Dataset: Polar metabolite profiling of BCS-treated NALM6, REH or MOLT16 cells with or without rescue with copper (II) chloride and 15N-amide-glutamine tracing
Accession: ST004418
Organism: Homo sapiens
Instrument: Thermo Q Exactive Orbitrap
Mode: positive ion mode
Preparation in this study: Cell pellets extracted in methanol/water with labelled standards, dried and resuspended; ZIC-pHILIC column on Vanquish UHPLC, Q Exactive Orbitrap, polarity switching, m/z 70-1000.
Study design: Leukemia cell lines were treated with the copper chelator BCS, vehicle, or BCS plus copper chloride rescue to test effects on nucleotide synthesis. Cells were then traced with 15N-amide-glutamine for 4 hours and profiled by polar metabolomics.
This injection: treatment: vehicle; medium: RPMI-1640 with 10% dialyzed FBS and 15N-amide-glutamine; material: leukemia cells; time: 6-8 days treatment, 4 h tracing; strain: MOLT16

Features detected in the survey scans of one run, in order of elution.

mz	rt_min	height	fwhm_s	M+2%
199.144	19.40	1.4e5	42	-
144.982	19.40	1.3e5	42	-
206.943	19.40	1.2e5	13	-
269.099	19.42	1.2e5	33	-
215.125	19.42	9.1e4	12	-
118.086	19.45	8.9e5	7	-
140.972	19.45	4.5e5	60	-
159.169	19.45	1.3e5	30	-
200.184	19.45	1.2e5	36	-
415.008	19.45	1.2e5	36	-
120.972	19.45	1.1e5	10	-
128.974	19.45	8.5e4	9	-
228.195	19.47	1.9e5	45	-
130.050	19.47	1.6e5	37	-
981.734	19.47	9.2e4	12	-
139.050	19.47	8.7e4	18	-
84.056	19.47	6.5e4	33	-
149.071	19.47	6.4e4	33	-
119.086	19.49	7.2e5	244	-
180.964	19.49	4.0e5	29	-
172.133	19.49	1.8e5	45	-
214.090	19.49	1.8e5	42	-
217.104	19.49	1.2e5	10	-
296.130	19.49	1.1e5	37	-
239.139	19.49	1.1e5	35	-
280.136	19.49	1.1e5	36	-
175.090	19.49	1.1e5	33	-
261.130	19.49	1.0e5	13	-
186.912	19.49	6.9e4	9	-
949.762	19.49	6.1e4	10	-
147.169	19.52	1.3e5	40	-
329.004	19.52	1.2e5	33	-
172.141	19.52	1.0e5	32	-
151.097	19.52	1.0e5	32	-
484.843	19.52	9.9e4	16	-
157.134	19.52	9.7e4	30	-
138.091	19.52	8.3e4	35	-
162.076	19.52	7.2e4	33	-
89.071	19.52	7.2e4	37	-
239.149	19.54	1.5e5	39	-
112.039	19.54	8.8e4	30	-
378.904	19.54	7.4e4	15	-
175.119	19.54	7.2e4	15	-
865.281	19.54	6.7e4	7	-
824.764	19.54	6.3e4	12	-
213.160	19.57	1.4e5	39	-
137.071	19.57	8.4e4	36	-
136.112	19.57	7.7e4	32	-
198.186	19.57	7.4e4	29	-
433.330	19.59	1.4e5	39	-
163.039	19.59	6.6e4	32	-
155.082	19.59	6.1e4	29	-
135.081	19.62	7.6e5	354	-
74.097	19.62	7.2e5	30	-
88.076	19.62	6.5e5	35	-
150.027	19.62	1.3e5	37	-
120.066	19.62	6.9e4	33	-
945.756	19.62	6.5e4	6	-
841.764	19.62	6.3e4	7	-
420.318	19.64	1.4e5	40	-
276.195	19.64	9.8e4	39	-
184.181	19.64	9.7e4	36	-
830.779	19.64	8.9e4	9	-
704.803	19.64	8.6e4	11	-
956.747	19.64	8.4e4	9	-
914.759	19.64	8.3e4	6	-
662.815	19.64	7.1e4	11	-
735.804	19.64	7.1e4	9	-
141.066	19.64	7.0e4	27	-
861.775	19.64	6.9e4	11	-
715.794	19.64	6.9e4	8	-
205.086	19.64	6.7e4	29	-
903.767	19.64	6.6e4	13	-
684.792	19.64	6.4e4	11	-
746.797	19.67	9.8e4	8	-
777.793	19.67	8.0e4	6	-
799.776	19.67	7.3e4	8	-
819.786	19.67	7.0e4	6	-
883.757	19.67	6.7e4	9	-
124.087	19.67	6.4e4	29	-
780.708	19.67	6.2e4	9	-
726.787	19.67	6.1e4	15	-
651.823	19.67	6.1e4	8	-
674.743	19.69	1.9e5	12	-
141.139	19.69	1.0e5	37	-
736.747	19.69	9.3e4	12	-
758.726	19.69	7.4e4	12	-
860.743	19.69	6.7e4	6	-
776.762	19.69	6.6e4	8	-
900.764	19.69	6.5e4	11	-
502.813	19.72	3.9e5	12	-
568.783	19.72	3.8e5	14	-
418.855	19.72	2.6e5	14	-
524.821	19.72	1.9e5	11	-
670.802	19.72	1.9e5	12	-
692.780	19.72	1.8e5	11	-
164.067	19.72	1.8e5	30	-
630.782	19.72	1.7e5	12	-
714.763	19.72	1.6e5	12	-
502.839	19.72	1.6e5	12	-
546.805	19.72	1.5e5	12	-
608.777	19.72	1.5e5	12	-
608.803	19.72	1.5e5	11	-
652.765	19.72	1.4e5	12	-
732.801	19.72	1.4e5	9	-
648.819	19.72	1.2e5	14	-
922.748	19.72	1.2e5	11	-
754.778	19.72	1.1e5	11	-
542.858	19.72	1.1e5	14	-
838.759	19.72	1.0e5	9	-
290.240	19.72	9.2e4	36	-
816.783	19.72	9.0e4	8	-
144.921	19.72	8.3e4	9	-
820.730	19.72	8.1e4	11	-
189.196	19.72	7.7e4	30	-
104.071	19.72	6.9e4	33	-
944.725	19.72	6.2e4	11	-
396.847	19.74	9.2e5	14	-
462.820	19.74	6.9e5	14	8
334.873	19.74	3.2e5	15	-
440.837	19.74	2.3e5	14	-
586.820	19.74	1.5e5	14	-
564.837	19.74	1.1e5	14	-
190.050	19.74	9.2e4	33	-
798.745	19.74	7.5e4	11	-
330.875	19.74	7.4e4	11	-
213.099	19.74	6.0e4	27	-
814.721	19.74	6.0e4	9	-
226.180	19.77	6.0e5	45	-
584.757	19.77	2.5e5	11	-
686.772	19.77	1.6e5	9	-
312.891	19.77	1.4e5	17	-
480.856	19.77	1.2e5	14	-
562.775	19.77	1.1e5	11	-
624.747	19.77	1.0e5	12	-
690.717	19.77	9.6e4	11	-
268.901	19.77	9.3e4	15	-
186.918	19.77	9.2e4	20	-
854.734	19.77	8.6e4	9	-
748.770	19.77	8.6e4	14	-
730.739	19.77	8.5e4	11	-
396.873	19.77	8.3e4	17	-
708.754	19.77	8.1e4	9	-
436.840	19.77	8.0e4	14	-
938.723	19.77	7.2e4	9	-
770.753	19.77	6.9e4	9	-
144.933	19.77	6.8e4	15	-
412.821	19.79	5.7e5	17	-
478.794	19.79	5.1e5	11	-
518.787	19.79	2.3e5	12	-
123.040	19.79	2.0e5	36	-
224.912	19.79	1.8e5	17	-
434.829	19.79	1.4e5	15	-
540.796	19.79	1.4e5	11	-
624.773	19.79	1.2e5	11	-
646.756	19.79	1.2e5	9	-
664.793	19.79	1.1e5	14	-
602.795	19.79	1.1e5	12	-
580.812	19.79	1.1e5	14	-
668.740	19.79	9.7e4	12	-
752.718	19.79	7.3e4	11	-
480.792	19.79	7.2e4	9	-
456.812	19.82	1.8e5	12	-
600.732	19.82	1.7e5	12	-
534.762	19.82	1.6e5	15	-
496.831	19.82	1.2e5	15	-
578.750	19.82	1.2e5	15	-
518.813	19.82	1.1e5	14	-
374.826	19.82	9.8e4	17	-
662.731	19.82	9.1e4	15	-
684.711	19.82	8.6e4	11	-
414.819	19.82	8.6e4	14	-
144.934	19.82	8.5e4	17	-
558.829	19.82	8.4e4	17	-
228.909	19.82	8.0e4	20	-
706.692	19.82	7.9e4	11	-
640.721	19.82	7.5e4	15	-
139.018	19.82	7.0e4	29	-
724.729	19.82	6.9e4	14	-
309.226	19.82	6.9e4	29	-
372.828	19.85	7.5e5	17	-
494.768	19.85	3.6e5	14	-
350.847	19.85	2.4e5	15	-
702.747	19.85	1.3e5	14	-
212.165	19.85	1.2e5	37	-
618.765	19.85	1.1e5	12	-
640.748	19.85	9.5e4	14	-
746.714	19.85	7.5e4	14	-
173.201	19.85	6.9e4	26	-
764.746	19.85	6.8e4	11	-
143.040	19.87	2.7e5	29	-
472.786	19.87	1.4e5	14	-
616.702	19.87	1.1e5	14	-
556.767	19.87	1.0e5	14	-
680.763	19.87	9.7e4	14	-
596.787	19.87	8.8e4	14	-
144.922	19.87	8.5e4	17	-
740.703	19.87	8.5e4	14	-
656.722	19.87	7.7e4	12	-
196.938	19.87	7.5e4	18	-
